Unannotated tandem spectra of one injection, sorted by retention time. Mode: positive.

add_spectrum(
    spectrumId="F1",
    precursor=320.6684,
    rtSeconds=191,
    mass_to_charge=[84.0342, 84.0715, 86.0867, 102.0472, 110.0633, 111.0650, 120.0737, 129.0572, 129.0966, 141.0955, 156.0708, 159.0865, 167.0759, 168.0597, 186.0714, 231.0934, 251.1479, 259.0895],
    I=[16, 7, 41, 21, 81, 7, 40, 8, 16, 7, 100, 9, 8, 7, 9, 16, 8, 9]
)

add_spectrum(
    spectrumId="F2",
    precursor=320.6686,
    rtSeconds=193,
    mass_to_charge=[84.0347, 86.0870, 102.0468, 110.0638, 116.0624, 120.0734, 129.0956, 130.0590, 132.0731, 136.0710, 147.1088, 156.0721, 157.1278, 159.0874, 170.0549, 187.0844, 231.0959, 269.1242],
    I=[21, 76, 10, 100, 21, 39, 14, 8, 24, 13, 8, 60, 31, 21, 10, 10, 14, 9]
)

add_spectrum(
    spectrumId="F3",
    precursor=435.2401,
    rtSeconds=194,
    mass_to_charge=[102.0465, 110.0632, 129.0956, 140.0647, 141.0959, 147.1072, 168.0606, 169.0923, 183.1451, 185.0881, 203.0989, 211.1406, 215.1363, 231.0945, 244.1634, 325.1858, 341.1813, 358.2078],
    I=[15, 19, 13, 45, 14, 19, 22, 21, 38, 24, 100, 24, 12, 42, 76, 29, 13, 17]
)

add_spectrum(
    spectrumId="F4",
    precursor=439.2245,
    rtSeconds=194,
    mass_to_charge=[110.0634, 143.1119, 156.0710, 162.0981, 171.1080, 199.1042, 203.0995, 215.1359, 221.1003, 227.0998, 239.1104, 249.0953, 267.1074, 354.1714, 356.1441, 378.1396, 396.1515, 424.1461],
    I=[100, 48, 12, 19, 19, 35, 11, 85, 35, 44, 12, 15, 29, 23, 32, 20, 26, 21]
)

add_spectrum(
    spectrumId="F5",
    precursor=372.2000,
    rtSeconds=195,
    mass_to_charge=[84.0712, 86.0871, 110.0632, 129.0952, 136.0692, 141.0608, 147.1081, 156.0715, 159.0703, 173.1239, 174.1288, 175.1032, 187.0663, 187.1040, 197.1259, 199.1766, 201.1196, 244.1635],
    I=[10, 50, 13, 13, 9, 8, 12, 11, 23, 100, 6, 12, 9, 18, 6, 7, 7, 18]
)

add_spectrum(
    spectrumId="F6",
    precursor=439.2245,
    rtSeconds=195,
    mass_to_charge=[110.0636, 143.1119, 156.0720, 162.0975, 171.1086, 199.1041, 215.1359, 216.1388, 221.0998, 227.1000, 235.1166, 249.0953, 267.1068, 354.1710, 356.1436, 378.1400, 396.1510, 424.1465],
    I=[100, 37, 15, 14, 14, 23, 61, 8, 26, 30, 11, 12, 21, 17, 23, 17, 20, 13]
)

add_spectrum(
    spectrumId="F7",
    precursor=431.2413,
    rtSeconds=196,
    mass_to_charge=[86.0870, 102.0476, 110.0633, 129.0957, 136.0694, 140.0660, 147.1070, 173.1237, 183.1452, 185.0887, 187.1406, 203.0983, 215.1371, 217.1150, 226.1528, 231.0938, 244.1640, 325.1854],
    I=[47, 19, 19, 49, 100, 24, 27, 25, 38, 20, 58, 73, 25, 73, 22, 29, 78, 24]
)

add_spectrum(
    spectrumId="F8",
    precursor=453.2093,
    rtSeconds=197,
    mass_to_charge=[120.0736, 121.0771, 140.0756, 158.0876, 173.0506, 173.0868, 175.1149, 177.0976, 178.1018, 205.0935, 212.1363, 244.0903, 255.1426, 256.1443, 272.1698, 288.0808, 343.2086, 359.1183],
    I=[100, 11, 6, 7, 7, 5, 15, 68, 9, 15, 5, 6, 31, 6, 9, 9, 25, 4]
)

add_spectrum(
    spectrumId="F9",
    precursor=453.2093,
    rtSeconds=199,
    mass_to_charge=[86.0870, 120.0737, 121.0775, 129.0587, 136.0692, 166.0821, 173.0516, 173.0865, 175.1140, 177.0975, 178.1014, 185.1605, 205.0940, 255.1434, 272.1714, 288.0824, 343.2077, 359.1154],
    I=[9, 100, 9, 8, 8, 8, 7, 20, 21, 86, 13, 7, 22, 30, 12, 8, 38, 7]
)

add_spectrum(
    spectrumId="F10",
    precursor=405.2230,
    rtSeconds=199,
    mass_to_charge=[86.0871, 104.0446, 110.0639, 120.0739, 129.0950, 130.0437, 131.0748, 134.0734, 136.0706, 147.0709, 155.1128, 157.1282, 158.0938, 159.0724, 175.1035, 187.1031, 203.1175, 231.1132],
    I=[67, 15, 16, 27, 18, 13, 44, 26, 10, 10, 72, 17, 19, 23, 23, 13, 100, 30]
)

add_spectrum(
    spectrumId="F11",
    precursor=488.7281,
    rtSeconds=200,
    mass_to_charge=[120.0738, 121.0770, 129.0593, 158.0875, 173.0513, 175.1151, 177.0980, 191.1139, 205.0937, 255.1434, 272.1704, 276.1327, 288.0813, 343.2086, 458.2363],
    I=[100, 9, 5, 5, 4, 11, 12, 6, 4, 27, 9, 8, 8, 23, 11]
)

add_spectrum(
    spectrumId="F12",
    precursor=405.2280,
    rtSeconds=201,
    mass_to_charge=[84.0707, 86.0868, 110.0639, 120.0737, 129.0964, 130.0435, 131.0745, 134.0746, 136.0699, 147.0709, 155.1126, 157.0911, 157.1280, 159.0728, 183.1081, 203.1185, 229.1131, 233.1618],
    I=[18, 100, 27, 68, 55, 37, 27, 21, 20, 30, 33, 22, 25, 19, 20, 41, 19, 20]
)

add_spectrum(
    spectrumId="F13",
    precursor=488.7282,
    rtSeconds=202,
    mass_to_charge=[120.0737, 121.0770, 129.0593, 140.0752, 158.0874, 173.0512, 175.1143, 177.0977, 191.1141, 205.0942, 255.1432, 272.1700, 276.1320, 288.0814, 343.2083, 344.2119, 359.1201, 458.2349],
    I=[100, 8, 6, 4, 5, 4, 11, 12, 5, 4, 26, 9, 7, 9, 21, 4, 4, 10]
)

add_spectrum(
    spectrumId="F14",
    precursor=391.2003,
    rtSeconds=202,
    mass_to_charge=[84.0348, 86.0868, 104.0450, 110.0639, 120.0726, 129.0590, 129.0958, 133.0255, 136.0573, 150.0530, 152.1016, 159.0872, 169.1282, 188.0668, 196.1402, 197.1248, 214.1518, 224.1367],
    I=[34, 64, 16, 29, 26, 60, 23, 15, 21, 30, 15, 18, 31, 22, 100, 71, 56, 14]
)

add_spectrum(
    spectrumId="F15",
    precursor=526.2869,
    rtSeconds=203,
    mass_to_charge=[86.0864, 102.0466, 110.0626, 120.0737, 129.0960, 130.0409, 136.0654, 169.0912, 173.1251, 185.1588, 195.1105, 199.1052, 201.1192, 215.1361, 245.1123, 246.1140, 342.1648, 343.1675],
    I=[20, 11, 14, 11, 13, 8, 14, 9, 9, 11, 10, 9, 10, 9, 100, 21, 84, 12]
)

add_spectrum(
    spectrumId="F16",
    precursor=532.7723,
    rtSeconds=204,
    mass_to_charge=[86.0868, 110.0631, 156.0716, 157.0748, 172.0668, 185.1610, 186.1636, 187.0674, 213.1566, 235.1167, 253.1274, 254.1301, 284.0867, 301.1136, 316.1125, 352.1980, 430.1573, 501.1915],
    I=[45, 12, 71, 6, 13, 67, 7, 11, 19, 52, 100, 15, 10, 12, 7, 6, 7, 8]
)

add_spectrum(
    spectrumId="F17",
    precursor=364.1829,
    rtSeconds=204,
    mass_to_charge=[86.0869, 101.0632, 104.0443, 110.0637, 120.0734, 129.0947, 142.1167, 155.0872, 173.1229, 186.0838, 187.1401, 248.1118, 249.0974, 266.1219, 285.1531, 288.1076, 305.1333, 323.1460],
    I=[30, 15, 18, 100, 31, 16, 16, 58, 14, 19, 51, 11, 30, 57, 14, 26, 32, 35]
)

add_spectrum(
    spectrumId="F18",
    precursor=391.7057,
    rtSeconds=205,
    mass_to_charge=[84.0350, 84.0715, 86.0876, 110.0637, 120.0740, 129.0951, 143.1122, 156.0722, 185.1603, 196.1409, 197.1247, 214.1508, 221.0990, 249.0957, 253.0907, 267.1053, 271.1024, 272.1048],
    I=[12, 11, 59, 100, 20, 26, 9, 13, 27, 8, 13, 7, 18, 13, 10, 8, 46, 9]
)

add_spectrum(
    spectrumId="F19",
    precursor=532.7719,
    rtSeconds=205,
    mass_to_charge=[86.0872, 102.0464, 110.0631, 113.0638, 129.0962, 156.0714, 172.0668, 173.0872, 185.1607, 187.0680, 201.0834, 213.1568, 217.1157, 235.1168, 236.1176, 253.1271, 254.1289, 301.1128],
    I=[51, 9, 21, 6, 6, 70, 9, 6, 63, 15, 6, 15, 14, 49, 9, 100, 15, 13]
)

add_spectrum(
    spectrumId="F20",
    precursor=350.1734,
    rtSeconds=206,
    mass_to_charge=[86.0869, 87.0458, 128.1000, 133.0256, 143.1115, 150.0523, 173.1237, 174.1270, 188.0667],
    I=[37, 4, 16, 6, 5, 5, 100, 8, 4]
)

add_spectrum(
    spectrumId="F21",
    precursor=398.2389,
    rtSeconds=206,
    mass_to_charge=[86.0870, 110.0631, 116.0634, 129.0944, 136.0695, 141.0962, 158.0876, 169.0919, 175.1146, 199.1045, 199.1766, 226.1175, 227.1001, 227.1725, 269.1248, 287.1336, 341.1807, 384.1869],
    I=[100, 10, 11, 13, 10, 31, 10, 21, 69, 20, 64, 10, 25, 17, 13, 10, 13, 37]
)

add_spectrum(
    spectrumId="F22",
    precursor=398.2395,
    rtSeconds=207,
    mass_to_charge=[86.0871, 110.0633, 116.0644, 120.0737, 129.0965, 136.0695, 141.0962, 169.0907, 175.1144, 199.1038, 199.1768, 227.0992, 227.1751, 244.1271, 269.1239, 304.1600, 341.1797, 384.1854],
    I=[100, 12, 15, 12, 11, 16, 46, 18, 50, 14, 61, 31, 13, 19, 18, 12, 16, 30]
)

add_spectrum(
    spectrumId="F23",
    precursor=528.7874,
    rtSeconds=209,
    mass_to_charge=[86.0876, 110.0637, 129.0956, 136.0693, 143.1126, 185.0516, 186.0824, 186.1194, 187.1029, 201.1192, 207.1092, 223.1515, 230.0742, 230.1466, 242.1495, 298.1386, 299.1725, 300.1287],
    I=[65, 35, 95, 95, 31, 47, 88, 27, 94, 30, 36, 46, 100, 61, 30, 31, 27, 38]
)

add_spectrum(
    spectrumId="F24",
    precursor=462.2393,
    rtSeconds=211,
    mass_to_charge=[86.0867, 102.0469, 104.0449, 120.0740, 129.0957, 132.0952, 157.0920, 158.0954, 173.1238, 175.1030, 183.1078, 187.1399, 197.1252, 203.1003, 203.1158, 231.0958, 243.1315, 288.1357],
    I=[33, 25, 82, 26, 78, 48, 35, 31, 49, 27, 60, 35, 61, 82, 80, 56, 100, 25]
)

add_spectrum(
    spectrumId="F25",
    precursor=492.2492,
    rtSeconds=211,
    mass_to_charge=[86.0873, 104.0451, 119.0746, 120.0747, 130.0801, 143.1115, 171.1080, 175.1039, 185.0884, 185.1614, 195.0713, 203.1006, 213.1566, 230.1111, 242.1108, 260.1220, 279.0983, 345.2120],
    I=[53, 32, 80, 30, 35, 85, 27, 27, 76, 56, 25, 25, 25, 98, 100, 49, 25, 26]
)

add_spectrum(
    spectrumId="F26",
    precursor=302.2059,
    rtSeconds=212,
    mass_to_charge=[84.0711, 86.0870, 110.0640, 119.0420, 120.0739, 129.0962, 132.0954, 136.0689, 143.1118, 144.1153, 156.0717, 157.1279, 158.1306, 171.1081, 185.1255, 189.1178, 231.1679, 235.1148],
    I=[8, 66, 17, 5, 7, 9, 20, 18, 100, 7, 11, 33, 6, 8, 6, 5, 8, 7]
)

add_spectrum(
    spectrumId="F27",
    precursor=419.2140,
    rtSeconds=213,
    mass_to_charge=[86.0867, 87.0904, 102.0468, 110.0639, 120.0727, 129.0975, 136.0691, 143.1118, 157.1282, 159.0711, 173.1240, 177.0832, 183.1091, 187.1401, 197.1249, 201.1201, 217.1136, 225.1199],
    I=[100, 9, 9, 12, 18, 11, 14, 8, 25, 13, 47, 36, 8, 12, 10, 26, 28, 28]
)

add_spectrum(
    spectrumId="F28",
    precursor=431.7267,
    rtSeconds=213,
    mass_to_charge=[86.0871, 104.0446, 116.0638, 128.1004, 129.0949, 143.1121, 155.1120, 171.1084, 173.1238, 174.1263, 175.1150, 187.0672, 187.1020, 189.0655, 201.1197, 246.0882, 269.1226, 302.0969],
    I=[32, 10, 10, 14, 15, 16, 9, 9, 100, 11, 16, 9, 9, 9, 19, 19, 9, 9]
)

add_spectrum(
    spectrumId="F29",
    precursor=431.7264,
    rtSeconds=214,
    mass_to_charge=[86.0870, 101.0629, 104.0446, 128.1002, 129.0954, 143.1122, 147.0700, 147.1070, 159.0711, 173.1239, 174.1277, 175.1144, 187.0682, 189.0649, 201.1193, 244.1633, 246.0885, 302.0963],
    I=[35, 9, 8, 15, 14, 10, 8, 8, 8, 100, 8, 16, 10, 8, 13, 15, 15, 10]
)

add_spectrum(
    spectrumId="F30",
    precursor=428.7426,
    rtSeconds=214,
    mass_to_charge=[86.0870, 101.0623, 104.0452, 116.0632, 129.0961, 130.0425, 143.1122, 147.1070, 150.0719, 159.0729, 173.1241, 175.1145, 187.0670, 197.1246, 201.1191, 244.1628, 246.0874, 302.0964],
    I=[59, 16, 15, 15, 32, 14, 20, 16, 49, 18, 100, 22, 23, 13, 22, 37, 20, 31]
)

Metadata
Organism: Kyphosus vaigiensis
Acquired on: maXis
Preparation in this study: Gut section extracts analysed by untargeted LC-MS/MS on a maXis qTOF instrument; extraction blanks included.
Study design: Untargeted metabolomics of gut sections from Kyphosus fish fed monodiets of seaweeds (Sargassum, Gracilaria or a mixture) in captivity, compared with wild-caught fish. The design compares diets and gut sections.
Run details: treatment: Gracilaria diet; material: pyloric caeca; setting: farmed
Project: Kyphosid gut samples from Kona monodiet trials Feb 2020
